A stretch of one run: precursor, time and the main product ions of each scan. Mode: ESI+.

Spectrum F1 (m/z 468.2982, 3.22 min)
```text
(158.0507, 29.7);
(176.1492, 26.7);
(199.9622, 33.7);
(261.1613, 26.2);
(276.0112, 33.7);
(278.8623, 28.7);
(333.0877, 31.7);
(335.0865, 26.2);
(358.2368, 27.2);
(468.2912, 100.0)
```

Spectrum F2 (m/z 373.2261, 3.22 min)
```text
(151.0316, 21.6);
(159.0607, 32.6);
(160.0815, 21.2);
(215.1251, 25.0);
(216.1148, 20.1);
(239.0790, 24.6);
(258.1223, 100.0);
(272.1434, 26.1);
(300.1321, 48.9);
(333.0845, 51.1)
```

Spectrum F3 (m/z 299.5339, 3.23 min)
```text
(92.9807, 46.9);
(101.0211, 64.3);
(116.1072, 100.0);
(116.1390, 54.1);
(135.0467, 54.1);
(145.0444, 70.4);
(150.0914, 44.9);
(159.0625, 44.9);
(163.1252, 51.0);
(203.1155, 44.9)
```

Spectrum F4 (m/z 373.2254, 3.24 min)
```text
(144.0803, 32.9);
(156.0766, 28.5);
(172.0718, 53.8);
(198.0892, 31.6);
(215.1160, 46.5);
(230.1321, 31.9);
(254.1301, 30.5);
(258.1227, 100.0);
(272.1343, 72.1);
(300.1302, 96.6)
```

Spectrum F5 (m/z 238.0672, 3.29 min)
```text
(118.9715, 18.2);
(131.9326, 20.0);
(149.0471, 21.1);
(159.0431, 53.1);
(165.0245, 18.5);
(172.0497, 18.2);
(190.0077, 20.7);
(191.0150, 100.0);
(192.0170, 20.7);
(206.0352, 66.2)
```

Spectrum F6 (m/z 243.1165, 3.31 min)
```text
(49.0290, 32.5);
(58.0867, 30.0);
(105.0707, 26.9);
(105.9416, 35.6);
(134.9723, 35.0);
(154.1195, 26.2);
(175.9987, 34.4);
(181.0796, 32.5);
(210.0745, 100.0);
(225.0978, 35.6)
```

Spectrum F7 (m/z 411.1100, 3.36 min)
```text
(139.0070, 25.9);
(191.1165, 29.6);
(202.1098, 35.5);
(208.0640, 46.7);
(216.0515, 29.6);
(222.0430, 26.7);
(252.9162, 30.4);
(327.2127, 28.9);
(333.0926, 100.0);
(336.0783, 28.9)
```

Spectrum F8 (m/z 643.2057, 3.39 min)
```text
(75.8967, 12.5);
(242.1044, 11.3);
(328.1456, 11.3);
(333.0931, 100.0);
(333.1690, 9.9);
(334.1003, 21.9);
(351.1012, 41.2);
(381.1144, 11.6);
(477.8420, 11.3);
(488.7236, 10.1)
```

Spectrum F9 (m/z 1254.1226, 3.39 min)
```text
(299.0334, 33.9);
(333.0918, 100.0);
(334.0935, 94.6);
(335.0863, 33.0);
(352.0967, 32.2);
(930.9927, 38.4);
(943.9904, 50.0);
(945.0031, 66.9);
(945.0141, 56.2);
(1136.7496, 30.3)
```

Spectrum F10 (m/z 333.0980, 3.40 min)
```text
(75.0995, 11.0);
(129.0436, 9.3);
(130.0590, 16.5);
(157.0758, 100.0);
(184.0868, 17.1);
(185.0556, 9.9);
(185.0943, 35.5);
(200.1185, 47.8);
(202.1079, 10.2);
(203.1071, 9.1)
```

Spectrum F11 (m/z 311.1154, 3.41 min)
```text
(103.0560, 73.5);
(115.0524, 69.6);
(117.0685, 100.0);
(133.0671, 70.2);
(142.0762, 71.3);
(145.0648, 87.8);
(145.0999, 66.8);
(157.1010, 65.7);
(161.0568, 88.4);
(185.0948, 87.3)
```

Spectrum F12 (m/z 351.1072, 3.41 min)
```text
(105.0776, 67.5);
(142.0735, 71.0);
(145.1044, 86.9);
(147.1169, 55.3);
(151.0346, 73.7);
(175.1113, 100.0);
(247.0901, 64.9);
(276.0790, 71.0);
(277.0759, 68.4);
(278.0890, 64.9)
```

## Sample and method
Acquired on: maXis
Extract: methanol
Dose: 10 µM
Run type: standard
Title: NIH Pharmacologically Active Library
